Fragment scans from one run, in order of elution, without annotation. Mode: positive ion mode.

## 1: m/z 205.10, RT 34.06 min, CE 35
187.97 100

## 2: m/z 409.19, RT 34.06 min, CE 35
145.95 3
187.98 37
205.01 100

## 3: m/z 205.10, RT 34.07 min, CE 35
188.94 100

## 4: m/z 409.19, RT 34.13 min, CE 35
145.99 3
188.04 37
204.97 100

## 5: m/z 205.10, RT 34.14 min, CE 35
188.96 100

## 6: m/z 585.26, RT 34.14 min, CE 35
188.08 52
204.96 100
567.33 5

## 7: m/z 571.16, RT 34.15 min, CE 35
187.96 48
188.97 4
205.00 100
206.04 3
310.09 4

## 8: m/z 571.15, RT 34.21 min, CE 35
188.03 48
204.99 100
206.08 2

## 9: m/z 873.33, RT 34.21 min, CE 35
247.08 5
249.02 3
277.18 12
297.13 20
309.02 75
311.13 33
326.95 74
471.14 23
477.19 4
488.97 14
530.33 10
650.86 100
651.54 4
669.09 11
687.28 5
693.22 10
710.68 10
726.63 5
739.91 7
773.80 6
854.21 18
855.24 41

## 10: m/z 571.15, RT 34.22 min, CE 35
187.99 52
189.04 13
204.98 100
205.98 27
311.10 2

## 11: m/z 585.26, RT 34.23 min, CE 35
188.03 54
204.96 100
330.80 3
399.13 3
470.36 4
495.24 7
538.96 2
539.99 5
546.86 2
567.29 8
568.67 2
575.49 2

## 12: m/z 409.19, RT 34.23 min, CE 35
145.86 5
187.96 35
188.96 38
205.01 100
205.99 95
364.17 2
365.97 2
372.73 2
391.99 4

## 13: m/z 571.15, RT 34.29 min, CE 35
187.95 47
204.96 100
206.05 2

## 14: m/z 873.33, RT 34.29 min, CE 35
247.01 3
276.96 9
297.11 21
309.10 33
311.25 44
326.89 34
471.05 3
476.37 4
489.00 29
499.53 4
530.20 5
563.29 3
650.85 100
651.46 9
692.80 7
694.17 3
711.22 3
740.30 3
750.42 5
759.42 5
796.94 3
854.96 40

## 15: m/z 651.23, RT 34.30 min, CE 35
188.09 13
203.13 5
205.09 18
247.21 3
277.14 10
281.03 7
290.99 7
293.14 6
295.29 4
297.09 34
309.12 100
311.08 94
327.10 22
369.15 4
447.15 10
459.09 7
471.20 3
489.02 18
514.32 5
605.30 4
632.43 3
633.22 3

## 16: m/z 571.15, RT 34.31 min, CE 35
187.97 45
188.94 15
204.99 100
206.00 28
559.09 2
562.57 2

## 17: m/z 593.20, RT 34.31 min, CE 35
187.98 48
204.96 100

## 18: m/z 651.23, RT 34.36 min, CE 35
187.06 5
188.06 3
189.01 4
203.00 8
205.03 9
247.08 3
277.11 11
281.23 3
291.24 4
297.14 19
309.16 77
311.11 100
313.05 4
326.38 5
327.09 21
333.74 3
459.27 3
471.07 9
488.96 23
584.50 5
614.75 4
622.62 3

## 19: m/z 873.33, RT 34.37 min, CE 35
250.85 3
276.27 3
277.13 7
291.21 4
293.26 3
297.13 11
309.17 56
310.62 6
311.27 56
327.00 28
392.03 3
458.42 2
488.91 18
650.38 6
651.03 100
669.23 9
699.08 4
710.92 3
743.13 3
765.34 7
854.48 27
855.32 6

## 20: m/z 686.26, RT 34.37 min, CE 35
227.25 3
277.24 3
291.18 9
297.12 19
309.15 47
310.59 6
311.21 56
326.99 49
360.31 6
459.01 3
471.08 5
488.97 100
531.47 3
596.34 3
649.06 5
650.31 39
651.11 83
668.26 5
677.46 2

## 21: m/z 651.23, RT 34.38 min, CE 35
277.28 24
280.32 6
297.88 23
309.17 45
310.26 71
311.29 43
312.20 100
327.16 26
328.04 23
378.12 9
422.91 7
435.22 6
473.44 6
489.39 10
490.25 7
520.14 6
536.48 7
537.61 6
572.30 15
598.96 12
612.57 9
615.00 11

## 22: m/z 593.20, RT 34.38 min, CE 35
188.02 42
204.95 100

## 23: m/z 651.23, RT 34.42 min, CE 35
186.87 2
188.06 4
204.90 7
206.09 4
277.04 10
291.11 3
297.12 17
309.14 91
311.18 100
321.24 2
326.93 23
459.12 3
470.97 3
489.00 22
504.18 4
598.38 3
631.93 2
632.93 2

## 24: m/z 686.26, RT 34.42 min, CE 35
203.09 5
277.08 5
279.19 5
291.13 3
297.16 19
309.22 47
311.06 70
326.92 42
351.21 2
488.33 18
489.04 70
556.20 2
621.01 3
637.06 2
650.19 14
651.01 100
666.77 2

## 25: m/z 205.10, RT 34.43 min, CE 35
187.98 100

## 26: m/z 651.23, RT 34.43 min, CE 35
278.08 16
296.84 13
298.14 27
309.31 53
310.20 95
311.26 53
312.15 100
327.11 15
328.01 27
422.53 9
489.14 23
490.06 33
520.38 9
570.39 24
572.60 9
576.38 12
598.94 11
603.38 13
626.12 22
633.23 23
636.98 10
642.62 9

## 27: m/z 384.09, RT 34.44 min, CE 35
163.02 22
180.93 100
349.04 32
365.79 9
366.67 23

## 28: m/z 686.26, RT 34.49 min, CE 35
231.13 3
277.08 7
282.11 2
291.14 3
297.07 20
309.20 54
311.21 100
326.98 49
437.57 3
459.43 3
473.26 5
488.40 18
489.03 84
538.34 4
603.32 3
637.66 11
641.68 10
646.80 3
650.28 19
650.89 100
651.55 5
657.24 3

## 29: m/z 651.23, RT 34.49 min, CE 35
206.00 9
277.01 14
298.06 12
309.14 22
310.10 99
311.11 100
312.19 89
326.73 21
328.02 44
471.23 14
472.09 10
484.85 21
489.96 28
528.78 16
533.77 10
540.91 12
569.58 15
599.37 18
600.15 9
613.66 24
638.18 10
640.00 32

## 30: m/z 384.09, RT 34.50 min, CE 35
162.98 22
180.91 100
349.03 31
365.59 7
366.65 23

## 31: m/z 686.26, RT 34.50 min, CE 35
202.81 4
205.12 29
211.11 5
281.18 4
297.25 12
309.13 24
310.06 17
311.32 12
312.16 17
327.20 21
328.05 13
430.13 4
489.68 36
490.55 4
516.40 3
565.42 7
639.36 7
651.68 100
652.46 24
655.27 7
659.52 8
669.29 4

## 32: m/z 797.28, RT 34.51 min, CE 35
277.13 17
361.23 17
363.40 15
526.45 70
545.30 21
555.98 20
635.20 53
650.83 15
681.49 52
682.73 20
689.27 16
692.53 43
707.18 33
736.72 39
743.33 26
747.23 73
751.40 25
752.81 12
753.88 27
760.86 20
765.60 92
772.00 100

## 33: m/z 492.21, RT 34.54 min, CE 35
162.87 100
174.98 2
266.19 2
294.37 8
360.31 6
400.70 7
427.30 6
447.17 5
451.95 4
470.15 2
474.29 9
475.13 3

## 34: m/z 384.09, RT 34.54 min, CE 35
162.92 24
180.94 100
348.93 37
365.21 4
365.89 4
366.60 26

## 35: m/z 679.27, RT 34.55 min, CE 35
204.96 100
337.16 6
374.01 3
499.05 5
546.73 3
571.15 3
571.79 2
610.39 4
639.08 3
661.11 4

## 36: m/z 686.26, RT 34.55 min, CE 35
205.05 33
277.70 18
309.09 37
310.40 14
311.22 56
312.34 27
326.80 52
327.95 46
367.49 36
455.26 14
483.09 26
488.87 52
489.86 100
563.75 25
585.88 28
587.57 19
629.48 19
637.90 15
651.32 50
651.96 83
669.08 32
671.34 13

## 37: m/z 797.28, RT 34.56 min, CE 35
310.33 12
526.18 38
545.28 25
563.98 16
599.23 25
617.01 36
653.93 11
671.59 28
688.25 16
707.55 23
717.40 12
718.56 13
720.39 72
753.58 23
760.66 32
764.04 65
773.80 51
774.60 29
775.20 48
777.24 15
780.46 100
785.59 77

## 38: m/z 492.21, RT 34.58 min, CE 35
163.00 100
240.79 3
294.56 4
320.71 3
447.46 5
456.42 3
474.20 3
483.39 3

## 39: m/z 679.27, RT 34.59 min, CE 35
205.04 100
345.13 3
407.26 2
441.32 3
498.84 2
601.66 3
629.48 4
661.18 6
669.29 6

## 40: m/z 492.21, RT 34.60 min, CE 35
162.97 100
164.02 75
187.89 5
205.13 7
240.70 5
244.03 6
260.06 10
295.43 7
360.07 4
386.04 5
393.32 16
403.23 5
408.56 4
410.54 4
411.28 12
426.80 5
447.13 9
448.98 7
457.53 10
472.06 20
475.00 15
477.92 8

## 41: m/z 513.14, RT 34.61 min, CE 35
149.82 9
188.15 7
245.29 11
278.88 8
333.10 10
338.98 8
343.26 12
351.19 26
357.14 15
370.44 12
397.17 100
398.27 82
403.26 12
431.05 8
433.12 12
450.22 21
459.75 18
469.37 15
477.19 7
480.77 14
495.31 18
497.97 14

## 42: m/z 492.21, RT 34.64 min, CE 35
162.99 100
294.76 5
409.55 2
456.85 4

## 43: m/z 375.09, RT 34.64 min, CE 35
126.86 100

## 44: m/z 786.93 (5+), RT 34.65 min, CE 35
709.54 27
752.99 29
756.83 30
772.22 24
772.98 32
774.53 21
775.61 25
776.34 29
840.07 21
879.68 42
884.29 100
885.09 25
913.28 50
936.71 32
937.68 34
940.76 75
941.40 62
944.96 47
945.68 55
950.92 25
951.94 39
955.35 22

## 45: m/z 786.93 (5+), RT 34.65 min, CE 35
709.55 22
752.61 13
753.29 14
760.88 17
764.89 14
768.72 16
772.50 35
774.84 26
776.03 41
776.86 14
838.97 23
884.32 100
908.72 29
912.66 27
913.38 51
922.31 13
923.45 14
936.44 18
937.47 22
941.07 62
945.35 87
951.82 22

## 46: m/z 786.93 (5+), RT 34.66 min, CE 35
709.51 34
753.17 53
760.96 26
772.41 36
774.97 38
776.15 83
838.98 28
879.63 23
880.44 31
884.45 100
908.47 37
912.89 59
913.68 66
933.07 24
936.73 42
937.88 22
940.55 28
941.24 73
945.12 63
945.97 44
951.06 33
951.88 24

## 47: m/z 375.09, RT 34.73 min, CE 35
126.88 100

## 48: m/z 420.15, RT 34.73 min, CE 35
136.97 42
244.39 3
245.15 2
345.43 3
355.70 2
360.38 3
374.36 4
375.01 100
377.09 2
379.14 2
382.08 2
383.37 2
384.28 4
385.10 3
400.96 4
408.22 2
409.86 4
410.81 3

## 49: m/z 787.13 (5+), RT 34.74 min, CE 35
709.50 21
752.75 31
753.49 18
772.43 21
775.44 63
776.10 37
839.14 24
880.30 24
884.37 100
901.75 20
908.82 40
913.21 99
922.52 18
927.82 17
930.94 17
936.62 31
938.12 25
940.89 94
942.74 23
945.40 97
951.01 32
951.83 17

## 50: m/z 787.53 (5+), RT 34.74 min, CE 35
709.38 24
752.77 27
756.86 19
772.22 20
772.90 25
774.82 18
775.86 56
776.69 22
838.88 21
880.14 35
884.51 100
908.67 20
912.74 18
913.34 72
933.57 24
937.47 24
938.31 19
940.43 43
941.17 41
945.45 67
947.48 22
951.42 19

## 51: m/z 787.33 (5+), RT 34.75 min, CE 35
753.15 22
754.78 19
756.86 19
760.70 29
774.67 18
775.83 59
776.49 42
839.60 17
884.43 100
908.07 17
909.01 20
912.55 27
913.37 71
936.61 28
937.68 41
940.87 89
941.70 17
945.19 54
945.84 45
947.20 20
950.45 17
951.69 43

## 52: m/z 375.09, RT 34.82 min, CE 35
126.84 100

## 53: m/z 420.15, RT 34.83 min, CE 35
136.97 38
275.37 2
366.85 2
375.00 100
384.25 2
401.51 2
402.23 3
410.85 4

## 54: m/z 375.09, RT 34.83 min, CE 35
126.90 100
127.86 61

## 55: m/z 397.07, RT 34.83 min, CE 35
148.93 4
153.03 3
227.05 5
271.09 11
311.06 15
353.07 100
379.00 3

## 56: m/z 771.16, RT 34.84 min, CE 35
396.99 100
405.04 21
458.23 51
491.30 29
523.16 68
526.26 19
527.65 18
540.23 16
564.21 20
608.51 28
618.07 17
638.21 50
639.13 29
645.15 17
666.90 51
670.63 21
697.49 19
705.84 20
741.74 46
744.70 21
752.28 20
755.42 19

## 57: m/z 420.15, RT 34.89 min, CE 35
137.03 44
257.52 2
374.99 100
384.63 5
399.99 4
403.12 4
404.88 6
406.21 2
408.46 3
410.61 4

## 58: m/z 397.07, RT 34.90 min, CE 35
148.98 4
153.04 2
227.06 5
271.03 11
311.10 13
353.09 100
379.09 2

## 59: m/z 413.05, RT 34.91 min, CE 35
164.90 2
287.02 3
327.01 9
369.05 100
395.06 5

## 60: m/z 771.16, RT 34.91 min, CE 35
311.22 16
359.15 19
397.16 100
411.94 8
458.10 14
476.10 20
522.07 13
523.05 29
538.57 20
540.14 9
555.38 7
598.00 17
638.40 44
639.43 15
651.24 21
684.86 18
714.79 19
721.74 34
725.99 36
739.74 28
749.16 9
752.72 13

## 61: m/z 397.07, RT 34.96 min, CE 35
148.88 4
153.06 2
227.08 5
271.02 10
311.13 16
353.12 100
379.09 3

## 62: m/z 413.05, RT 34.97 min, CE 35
286.93 2
327.06 14
369.09 100
395.26 3
400.36 2

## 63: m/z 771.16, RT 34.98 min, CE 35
245.11 21
300.17 12
397.29 14
423.18 29
428.90 70
438.16 34
505.00 10
521.26 10
522.94 80
537.38 15
543.48 40
570.23 10
584.16 43
594.07 28
620.17 26
638.41 24
642.56 10
643.85 20
697.46 14
718.70 25
725.40 18
753.34 100

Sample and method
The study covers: Daucus carota, Capsicum annuum, Malus pumila, Brassica oleracea var. italica
Instrument: LTQ-FT (Thermo Fisher Scientific)
This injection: organism: Daucus carota; tissue: root; isolate: KDRI2022_SE62_KP003
Title: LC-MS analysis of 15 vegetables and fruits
